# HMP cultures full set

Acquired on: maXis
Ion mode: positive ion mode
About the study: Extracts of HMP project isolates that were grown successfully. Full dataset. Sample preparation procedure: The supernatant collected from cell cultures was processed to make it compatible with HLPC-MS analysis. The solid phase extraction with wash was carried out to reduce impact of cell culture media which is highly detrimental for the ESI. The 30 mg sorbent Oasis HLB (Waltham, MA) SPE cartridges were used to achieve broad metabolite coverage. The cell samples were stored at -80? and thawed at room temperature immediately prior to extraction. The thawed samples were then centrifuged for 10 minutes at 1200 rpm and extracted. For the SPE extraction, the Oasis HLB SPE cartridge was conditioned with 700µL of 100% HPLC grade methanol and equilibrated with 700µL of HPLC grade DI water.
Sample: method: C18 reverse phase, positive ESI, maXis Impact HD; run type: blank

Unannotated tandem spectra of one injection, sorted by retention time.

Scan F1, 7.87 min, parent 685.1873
445.1203 549
430.0888 336
429.0889 957
372.1017 357
371.1006 999
359.0282 568
356.0688 309
355.0693 946
299.0611 651
285.0092 647
266.9991 305
225.0427 895
223.0628 699
149.0436 300

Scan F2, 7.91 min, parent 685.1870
445.1199 532
430.0893 346
429.0884 821
372.1023 357
371.1012 985
359.0286 555
356.0701 330
355.0695 999
299.0610 613
285.0095 645
266.9985 437
225.0424 910
223.0631 730
207.0318 367

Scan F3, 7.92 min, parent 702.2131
445.1205 353
429.0880 475
372.1016 350
371.1007 999
359.0288 265
355.0698 745
299.0605 602
297.0824 283
285.0093 398
281.0511 265
266.9986 279
225.0416 619
223.0625 663
207.0307 246

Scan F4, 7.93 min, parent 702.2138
446.1206 184
445.1200 326
429.0886 384
372.1005 297
371.1004 999
359.0274 183
356.0710 165
355.0695 615
299.0618 407
297.0844 335
285.0090 228
281.0495 171
225.0420 497
223.0642 524

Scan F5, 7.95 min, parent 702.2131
445.1213 431
429.0873 383
372.1027 368
371.1019 999
359.0279 200
355.0713 593
299.0612 739
297.0843 293
285.0082 379
281.0508 312
266.9973 247
225.0423 340
223.0628 416
207.0311 223

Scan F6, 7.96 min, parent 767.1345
767.1348 999
765.2272 283
729.1456 84
710.1635 150
709.1677 134
708.1773 236
569.9351 71
433.0609 76
356.0999 76
355.0631 94
225.0397 73
147.0669 79
125.0289 76
84.9043 63

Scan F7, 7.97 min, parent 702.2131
445.1165 257
429.0883 511
372.1027 262
371.1026 958
355.0695 815
299.0628 874
297.0891 311
285.0109 412
281.0519 336
266.9981 382
226.0411 252
225.0427 999
223.0645 574
149.0439 244

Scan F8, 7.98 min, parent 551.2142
551.2137 999
548.2311 42
537.9749 57
429.1022 50
422.9415 62
382.7550 47
361.0065 51
359.0290 45
329.9720 70
328.9630 42
299.0477 41
169.0312 47
133.9720 47
108.9899 42

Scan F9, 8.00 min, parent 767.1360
767.1359 999
765.3386 52
765.2245 152
709.1562 50
581.1758 52
520.2955 61
404.9630 58
373.1140 61
357.0640 50
301.0489 67
299.0658 77
285.8147 92
269.0087 58
225.0418 108

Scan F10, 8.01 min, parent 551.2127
551.2117 999
548.6115 28
532.9866 26
491.0450 32
463.1671 25
418.9834 25
400.9944 31
344.9710 70
282.2798 28
281.0545 30
267.0062 31
247.9435 39
190.8985 26
115.9697 27

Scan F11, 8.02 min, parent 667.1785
430.0909 286
429.0904 999
415.0247 204
359.0256 391
357.0741 223
355.0717 717
300.0628 210
299.0633 536
281.0551 233
267.0001 266
239.0939 342
225.0420 414
207.0324 191
149.0419 339

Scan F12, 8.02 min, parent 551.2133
551.2133 999
527.9943 26
473.9809 27
471.9941 18
418.9943 26
360.0219 21
357.0732 19
282.2762 42
268.9857 15
251.0938 23
223.0564 21
190.9075 30
153.0774 16
148.9605 17

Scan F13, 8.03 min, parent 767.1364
767.1345 999
765.2147 86
764.2708 46
764.2229 35
713.1251 35
708.1743 44
419.0079 57
415.0329 109
344.9803 47
245.1023 35
226.0436 36
190.1203 36
150.0429 33
141.0229 37

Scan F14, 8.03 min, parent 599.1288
599.1279 999
596.3641 56
558.0007 52
539.0302 52
398.9084 68
360.0320 56
355.0705 77
340.7801 58
301.0617 95
227.0370 56
210.0098 50
207.0327 77
162.9829 54
149.0500 81

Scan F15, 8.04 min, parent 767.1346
767.1353 999
765.2186 77
707.1625 37
563.0710 32
478.0016 33
420.0017 37
400.9795 31
371.1018 45
357.0680 32
326.9704 44
267.0026 32
224.0671 32
223.0619 29
180.9775 32

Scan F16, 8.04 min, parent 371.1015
356.0699 365
355.0699 999
299.0612 213
286.0100 267
285.0089 953
281.0526 157
278.9816 146
269.9745 144
268.9789 200
267.9977 121
266.9974 221
240.9477 172
225.0410 136
91.0558 293

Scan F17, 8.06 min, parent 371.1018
357.0677 127
356.0674 224
355.0692 999
299.0634 103
287.0097 94
286.0103 234
285.0084 659
283.0342 93
268.9727 242
267.9958 67
267.0011 209
196.9782 62
167.0538 120
91.0570 276

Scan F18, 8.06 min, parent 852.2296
445.1195 254
429.0892 322
372.1026 312
371.1011 912
359.0294 251
356.0685 318
355.0704 842
300.0606 242
299.0624 999
285.0080 386
281.0519 402
225.0419 565
223.0633 948
207.0329 267

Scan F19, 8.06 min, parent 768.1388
768.1329 999
766.2703 109
766.2180 300
766.1763 177
765.2097 270
753.5136 98
579.9763 98
508.7442 98
505.6755 109
420.9721 120
420.0275 109
327.8194 124
216.9968 146
201.0954 109

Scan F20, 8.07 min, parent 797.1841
797.1809 999
795.2316 87
447.0761 47
430.0860 51
373.1045 57
357.0602 72
356.0783 68
355.0695 173
299.0688 162
265.0141 53
225.0453 114
209.0089 56
150.0397 44
101.0702 50

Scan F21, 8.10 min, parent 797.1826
797.1849 999
795.2211 106
373.0972 61
372.0999 49
357.0812 39
357.0574 37
355.0664 77
299.0621 63
286.0055 39
283.0247 68
237.0775 63
225.0468 39
223.0601 77
149.0423 34

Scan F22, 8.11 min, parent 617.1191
617.1183 999
614.2247 26
415.0398 25
373.0913 32
355.0742 32
301.0604 51
299.0712 51
287.0159 26
227.0424 25
226.0458 44
225.0457 33
224.0630 27
223.0671 44
207.0321 22

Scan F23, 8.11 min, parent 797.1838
797.1858 999
795.2284 140
373.0997 63
371.0971 77
356.0723 53
355.0672 97
300.0655 54
299.0576 74
285.0155 53
268.9797 52
266.9969 52
237.0777 77
225.0471 61
207.0301 78

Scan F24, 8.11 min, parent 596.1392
356.0719 175
355.0703 462
301.0592 171
300.0619 322
299.0602 999
297.0812 323
285.0085 145
283.0329 151
281.0510 367
267.0005 198
226.0459 117
225.0428 573
223.0633 305
207.0312 218

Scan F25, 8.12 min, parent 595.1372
355.0700 348
301.0617 122
300.0619 234
299.0608 999
297.0831 308
282.0500 131
281.0505 386
266.9995 236
226.0423 148
225.0425 613
223.0632 312
209.0120 127
207.0330 189
191.0016 119

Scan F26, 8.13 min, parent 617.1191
617.1192 999
357.0660 47
356.0686 26
301.0634 60
300.0618 44
299.0669 58
297.0825 41
268.9954 27
227.0405 43
226.0447 28
225.0430 99
223.0607 32
209.0116 24
207.0327 34

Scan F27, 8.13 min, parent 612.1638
371.1012 146
355.0711 557
301.0596 181
300.0614 197
299.0616 999
297.0823 388
285.0096 160
283.0344 131
281.0523 335
267.0000 126
226.0426 134
225.0416 853
223.0634 566
207.0317 348

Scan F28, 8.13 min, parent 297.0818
284.0317 237
283.0302 999
282.0528 251
281.0512 639
266.9994 815
265.0208 712
248.9909 144
227.0287 130
225.0433 509
209.0370 134
209.0087 415
207.0323 107
192.0037 165
176.9868 124

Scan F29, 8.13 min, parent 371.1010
357.0647 117
356.0709 238
355.0696 999
300.0617 128
299.0620 204
286.0105 144
285.0073 771
281.0531 168
268.9806 461
266.9984 359
248.9921 174
225.0413 244
151.0226 110
91.0591 147

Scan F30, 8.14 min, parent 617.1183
617.1179 999
357.0672 41
356.0699 25
355.0714 24
301.0594 45
300.0633 25
299.0649 47
297.0851 20
227.0397 26
226.0471 18
225.0441 39
224.0642 17
223.0623 39
207.0315 22

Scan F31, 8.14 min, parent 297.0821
283.0307 999
282.0533 336
281.0498 904
269.0013 144
267.9962 169
266.9991 964
266.0172 142
265.0211 584
248.9859 313
225.0427 565
209.0100 375
207.0318 161
192.9769 149
190.9973 192

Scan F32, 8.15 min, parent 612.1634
371.0990 168
356.0697 202
355.0693 812
300.0603 250
299.0612 999
297.0822 516
285.0079 248
281.0506 311
267.0000 225
226.0442 182
225.0419 998
224.0648 170
223.0628 904
207.0318 293

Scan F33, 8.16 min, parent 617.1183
617.1175 999
357.0677 51
356.0693 23
355.0695 44
301.0583 55
300.0638 28
299.0633 51
297.0833 28
283.0494 23
227.0416 43
226.0431 39
225.0432 75
223.0639 67
207.0302 23

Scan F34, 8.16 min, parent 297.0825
285.0236 147
283.0310 751
282.0534 262
281.0486 927
270.0024 158
266.9983 999
266.0174 158
265.0230 345
249.9819 212
248.9868 557
225.0419 453
209.0160 388
207.0218 295
180.9836 183

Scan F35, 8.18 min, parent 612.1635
371.1018 363
357.0665 208
356.0707 338
355.0687 999
300.0618 283
299.0617 946
297.0822 454
285.0101 304
281.0503 458
266.9973 228
226.0452 281
225.0432 994
223.0636 973
207.0310 312

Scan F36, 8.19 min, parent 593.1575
357.0676 169
356.0700 278
355.0694 999
300.0626 81
299.0614 384
285.0095 215
281.0513 106
268.9790 100
267.0000 130
239.0948 299
225.0424 101
221.0853 110
167.0554 123
149.0448 122

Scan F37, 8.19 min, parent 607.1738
385.1166 167
356.0714 156
355.0665 456
299.0604 393
285.0106 247
281.0523 238
239.0943 167
237.0800 470
225.0417 455
207.0293 236
181.0699 999
164.0618 160
163.0605 387
149.0464 228

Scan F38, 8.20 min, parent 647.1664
647.1650 999
447.1228 23
373.0995 46
372.0987 30
371.1016 29
358.0694 19
357.0694 64
356.0727 37
355.0692 26
239.0758 32
238.0811 27
237.0784 43
225.0454 22
223.0624 30

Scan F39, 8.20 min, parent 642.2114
429.0848 231
372.1027 235
371.0995 753
356.0707 266
355.0695 856
299.0595 396
285.0090 423
281.0526 282
266.9982 224
238.0786 285
237.0794 999
225.0427 327
223.0642 312
207.0688 218

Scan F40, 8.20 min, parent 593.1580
357.0670 168
356.0698 279
355.0688 999
300.0618 191
299.0612 625
285.0097 274
281.0506 370
266.9984 158
239.0945 265
225.0414 333
223.0649 218
167.0561 257
149.0401 189
147.0641 108

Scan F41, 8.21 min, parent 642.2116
445.1187 224
373.0846 218
372.0994 230
371.1001 546
357.0673 179
356.0726 458
355.0695 896
299.0623 345
285.0073 366
267.0006 197
238.0806 200
237.0781 999
225.0410 226
223.0615 348

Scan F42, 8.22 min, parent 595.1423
429.0894 369
357.0694 310
356.0720 339
355.0701 999
300.0620 262
299.0596 693
297.0850 234
285.0096 223
281.0507 405
266.9982 275
239.0930 226
225.0414 494
223.0624 326
207.0306 212

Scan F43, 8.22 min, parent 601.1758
601.1774 999
599.2180 104
599.1619 420
598.2096 68
572.1129 54
431.0865 210
429.0881 68
358.0700 128
301.0607 93
299.0524 59
231.0893 56
227.0365 97
225.0432 84
207.0246 61

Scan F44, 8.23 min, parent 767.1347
767.1375 999
765.2162 69
764.2469 22
752.5416 22
737.9810 19
712.1215 22
639.1093 20
565.0764 19
492.0505 22
461.9112 19
418.9887 19
298.0780 20
227.9670 19
149.0476 48

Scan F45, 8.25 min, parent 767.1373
767.1366 999
765.2021 31
763.1949 14
491.0591 18
420.9988 13
420.0012 17
418.9926 19
372.1077 13
371.1071 17
346.9725 20
286.0001 14
226.0481 12
225.0423 41
223.0634 21

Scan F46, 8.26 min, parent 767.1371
767.1363 999
765.2504 49
765.2159 62
765.1577 29
763.1839 25
491.0599 23
418.9982 24
371.1104 21
357.0677 54
299.0697 48
268.9787 24
226.0387 27
167.0522 22
101.0706 21

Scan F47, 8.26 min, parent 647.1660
647.1696 378
645.2025 999
636.9935 32
374.0981 32
357.0594 36
355.0676 43
301.0737 30
299.0626 37
225.0395 33

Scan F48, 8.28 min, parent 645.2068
645.2052 999
506.0981 36
505.1033 76
417.0291 71
371.1071 36
355.0703 40
346.9763 43
301.0576 39
300.0609 42
299.0609 48
283.0468 39
226.0438 39
225.0415 52
223.0640 67

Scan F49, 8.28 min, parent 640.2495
505.1096 269
504.1057 410
503.1095 999
431.0663 598
415.0385 831
355.0717 344
301.0569 261
300.0616 291
299.0633 827
281.0495 346
225.0427 965
223.0629 532
209.0096 352
207.0319 363

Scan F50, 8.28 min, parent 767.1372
767.1367 999
765.3860 31
765.2321 108
764.2365 46
763.5296 39
721.1965 32
432.0637 43
417.0028 32
373.1039 37
357.0673 41
356.0643 31
301.0584 63
285.0086 58
282.0449 41

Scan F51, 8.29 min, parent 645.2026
645.2053 999
507.1016 34
505.1001 67
433.0673 39
417.0306 69
416.0379 32
371.1009 32
356.0734 33
355.0695 44
301.0634 32
300.0618 39
299.0658 58
226.0391 33
223.0648 32

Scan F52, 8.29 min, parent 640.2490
504.1074 255
503.0994 474
432.0634 294
431.0643 664
417.0407 282
416.0354 458
415.0354 351
355.0708 310
299.0609 999
266.9940 278
239.0920 268
225.0422 770
223.0624 482
147.0635 266

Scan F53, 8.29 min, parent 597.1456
597.1456 999
595.2446 176
429.0906 83
356.0627 79
355.0722 108
302.0607 57
301.0598 79
300.0639 94
299.0598 212
285.0056 131
281.0454 117
225.0410 192
167.0544 106
149.0451 60

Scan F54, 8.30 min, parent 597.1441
597.1462 999
595.2384 213
430.0891 71
429.0909 141
359.0298 33
356.0712 56
355.0676 74
301.0582 37
299.0609 175
297.0784 38
285.0127 37
283.0301 47
281.0534 39
223.0626 94

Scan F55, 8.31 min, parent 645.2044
645.2076 999
643.2332 66
357.0659 76
356.0833 72
355.0701 200
346.9790 92
311.1067 147
300.0574 72
299.0616 140
287.0192 62
237.0789 99
225.0423 153
223.0628 88
209.0210 62

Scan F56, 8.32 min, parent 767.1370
767.1354 999
765.1811 21
764.1884 22
749.1295 17
491.0548 26
490.0453 21
489.0541 26
371.1033 22
357.0678 30
355.0739 21
301.0574 21
299.0596 22
225.0415 40
223.0627 24

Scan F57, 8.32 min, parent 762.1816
490.0524 627
489.0514 798
418.9995 670
400.9856 405
371.1012 732
355.0696 533
344.9764 348
299.0589 672
285.0091 376
281.0505 339
239.0931 637
225.0411 999
223.0624 665
149.0434 426

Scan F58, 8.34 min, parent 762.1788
711.1170 569
563.0760 498
506.0845 430
505.0833 504
489.0519 705
418.9951 692
400.9817 699
371.1061 491
355.0705 689
344.9728 747
299.0627 643
225.0417 999
223.0616 689
147.0647 459

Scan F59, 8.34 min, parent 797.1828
797.1839 999
795.2192 224
795.1638 87
794.2995 60
793.2962 54
371.1035 57
311.0966 75
300.0634 48
299.0596 59
285.0199 59
239.0809 77
238.0798 111
237.0826 111
223.0615 73

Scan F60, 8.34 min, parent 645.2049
645.2026 999
643.2397 46
505.1046 148
433.0654 41
417.0344 94
359.0299 40
342.0242 42
328.9607 42
299.0672 68
283.0281 40
281.0500 45
268.9771 55
225.0438 50
207.0367 76

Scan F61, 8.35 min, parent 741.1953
503.1082 231
429.0884 243
415.0347 197
359.0282 313
355.0690 203
300.0609 251
299.0612 999
285.0098 120
281.0495 308
239.0944 281
225.0426 310
167.0550 234
149.0438 344
147.0655 173

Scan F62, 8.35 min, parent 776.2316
445.1211 317
429.0898 295
372.1025 303
371.1008 999
359.0282 183
356.0710 144
355.0698 588
299.0627 539
297.0833 214
285.0099 305
281.0522 249
266.9983 211
225.0432 394
223.0634 365

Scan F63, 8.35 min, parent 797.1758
797.1724 999
795.2239 418
794.2440 83
503.1100 106
359.0271 79
300.0675 96
299.0611 211
297.0786 73
239.0927 96
237.0809 118
225.0405 107
221.0766 77
191.0020 81
149.0420 80

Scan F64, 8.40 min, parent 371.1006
357.0670 113
356.0683 243
355.0683 999
299.0605 220
287.0083 97
286.0094 201
285.0085 754
283.0295 101
281.0479 125
268.9774 235
266.9987 324
265.0214 66
149.0437 159
91.0564 312

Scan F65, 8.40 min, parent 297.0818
285.0145 334
284.0318 261
283.0328 949
282.0495 243
281.0525 999
268.9891 261
266.9990 779
265.0254 432
248.9861 665
227.0217 195
226.0442 261
225.0433 841
223.0261 176
209.0121 403

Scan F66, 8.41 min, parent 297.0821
285.0308 284
283.0290 930
281.0487 999
266.9962 853
266.0351 230
265.0203 577
248.9779 192
229.0020 315
225.0410 507
217.8593 215
209.0233 453
182.9541 184
158.9756 284
94.0327 200

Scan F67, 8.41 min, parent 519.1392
429.0926 204
415.0354 312
344.9819 298
324.9889 162
301.0532 179
300.0615 269
299.0614 999
281.0513 234
266.9969 195
225.0422 535
223.0602 275
167.0547 689
165.0772 169
149.0417 489

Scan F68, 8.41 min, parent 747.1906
506.1046 266
431.0855 334
417.0345 310
361.0269 368
359.0298 298
302.0616 328
301.0588 816
300.0623 625
299.0623 999
239.0957 313
225.0421 307
167.0539 394
149.0449 559
147.0651 260

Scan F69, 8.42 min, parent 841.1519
841.1521 999
839.2485 242
839.1960 59
785.1906 76
784.2001 145
783.1840 259
782.1827 277
781.1863 362
564.0917 80
431.0929 83
299.0649 122
225.0415 69
207.0318 59
147.0583 99

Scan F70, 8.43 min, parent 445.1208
429.0939 137
360.0308 162
359.0283 999
355.0702 84
343.0047 83
341.0012 69
324.9856 95
285.0081 141
225.0440 145
223.0629 86
167.0521 99
149.0429 124
147.0634 72
91.0584 66

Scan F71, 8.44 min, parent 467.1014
467.1016 999
432.0892 10
431.0894 14
361.0251 9
360.0293 10
303.0504 8
300.0638 8
299.0641 9
282.0500 9
226.0540 8
225.0578 17
224.0709 18
191.0117 10
97.1016 8

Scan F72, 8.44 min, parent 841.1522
841.1545 999
839.2411 206
785.1784 59
784.1833 122
783.1848 71
782.1763 126
781.1923 212
580.0963 63
565.0744 59
489.0724 71
401.9873 81
371.1065 69
355.0679 73
149.0466 69

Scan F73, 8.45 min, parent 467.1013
467.1021 999
421.4200 6
383.2697 6
361.0245 7
360.0352 12
356.0837 6
302.7910 7
296.9108 5
227.0359 7
184.8912 6
169.0319 6
167.0525 6
158.9629 6
151.0053 5

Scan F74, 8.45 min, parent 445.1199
361.0284 136
360.0298 164
359.0276 999
343.0015 125
341.0231 115
326.9778 74
226.0425 135
225.0462 271
223.0695 97
168.0471 74
167.0506 105
149.0446 338
147.0644 123
91.0552 80

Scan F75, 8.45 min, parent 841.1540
841.1542 999
839.2556 107
783.1738 57
782.1800 145
781.1927 57
581.1069 51
565.0765 37
373.0873 42
371.0986 59
357.0900 39
226.0479 37
207.0296 46
167.0547 56
149.0435 51

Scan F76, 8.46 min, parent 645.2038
645.2090 999
643.2369 174
643.1779 481
642.3323 135
642.2418 180
642.1780 233
433.0715 124
417.0343 182
361.0229 124
285.0110 135
265.0201 127
239.0707 137
225.0303 116
149.0458 156

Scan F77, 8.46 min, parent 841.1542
841.1566 999
839.2491 77
784.1835 27
783.1846 24
783.1407 25
782.1937 88
781.1998 90
563.0802 28
372.1033 24
371.1032 24
239.0966 26
223.0643 30
208.0328 29
149.0378 33

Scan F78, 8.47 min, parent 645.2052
645.2037 999
643.2293 84
643.1844 138
642.1763 81
505.1143 90
503.1022 68
433.0620 113
417.0386 176
404.9604 70
361.0282 71
359.0313 61
346.9713 143
299.0657 112
229.0020 61

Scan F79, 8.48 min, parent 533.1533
415.0361 90
359.0303 80
355.0623 70
312.1017 156
311.0974 427
299.0599 89
239.0903 117
238.0786 211
237.0791 999
225.0425 320
223.0647 110
181.0684 161
163.0595 83
149.0461 90

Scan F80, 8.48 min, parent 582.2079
582.2052 38
311.0950 71
239.0769 82
238.0807 233
237.0785 999
225.0458 39
223.0637 104
208.0667 36
207.0682 75

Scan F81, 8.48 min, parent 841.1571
841.1536 999
839.2418 41
781.1870 38
639.1059 18
582.1013 28
431.0830 29
372.1018 19
357.0669 23
356.0786 21
355.0672 30
345.9751 24
281.0479 23
223.0627 36
167.0562 23

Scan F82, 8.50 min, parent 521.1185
415.0322 127
301.0605 120
300.0624 279
299.0602 947
281.0510 226
237.0799 118
226.0432 170
225.0420 912
224.0636 180
223.0628 999
207.0313 228
191.0009 136
167.0570 121
149.0445 131

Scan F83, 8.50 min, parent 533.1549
416.0419 173
415.0304 337
359.0255 226
355.0648 167
344.9721 268
311.0972 760
299.0599 380
239.0841 165
238.0795 260
237.0804 999
223.0629 226
207.0312 189
149.0466 178
147.0670 226

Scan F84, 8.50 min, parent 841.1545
841.1550 999
839.2419 353
838.2828 44
838.1340 43
837.2689 48
490.0510 43
476.0312 50
460.9419 41
432.0784 58
385.1026 61
372.0941 40
359.0351 57
279.0620 44
149.0443 63

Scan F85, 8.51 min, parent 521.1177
300.0610 158
299.0625 999
283.0318 90
281.0511 254
227.0309 90
226.0429 237
225.0424 967
224.0630 158
223.0632 954
209.0121 183
207.0320 328
191.0002 102
167.0538 115
149.0450 135

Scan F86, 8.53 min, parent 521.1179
415.0311 123
301.0601 138
300.0611 294
299.0603 999
281.0497 317
266.9982 153
226.0388 159
225.0435 821
224.0646 185
223.0631 891
207.0315 242
190.9996 125
167.0566 124
149.0450 116

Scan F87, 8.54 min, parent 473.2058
373.0797 86
357.0638 126
356.0708 255
355.0692 999
299.0636 224
287.0015 73
286.0160 77
285.0070 529
281.0516 100
268.9752 324
268.0063 79
266.9951 221
250.9658 61
91.0565 96

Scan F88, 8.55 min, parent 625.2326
625.2299 999
623.2866 32
623.0351 58
622.0248 126
558.0206 38
429.0952 25
416.0496 22
413.9688 25
388.7275 23
357.0674 27
281.0482 27
225.0373 47
190.9044 27
99.0820 30

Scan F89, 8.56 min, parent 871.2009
871.2012 999
869.2300 102
372.1046 81
371.1031 69
360.0288 73
357.0754 106
356.0735 84
301.0606 100
299.0612 66
285.0071 140
238.0773 85
237.0782 126
225.0423 111
223.0605 73

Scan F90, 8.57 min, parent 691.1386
691.1349 999
689.2337 257
688.2530 28
373.1006 43
372.1020 29
371.1018 65
357.0718 46
355.0704 40
300.0648 46
299.0680 49
297.0806 33
225.0441 50
224.0619 28
223.0613 53

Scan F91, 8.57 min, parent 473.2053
371.1021 112
356.0690 410
355.0697 999
300.0656 143
299.0623 260
287.0113 120
286.0115 250
285.0096 454
283.0281 179
281.0497 118
278.9732 97
268.9804 366
267.0017 251
91.0569 118
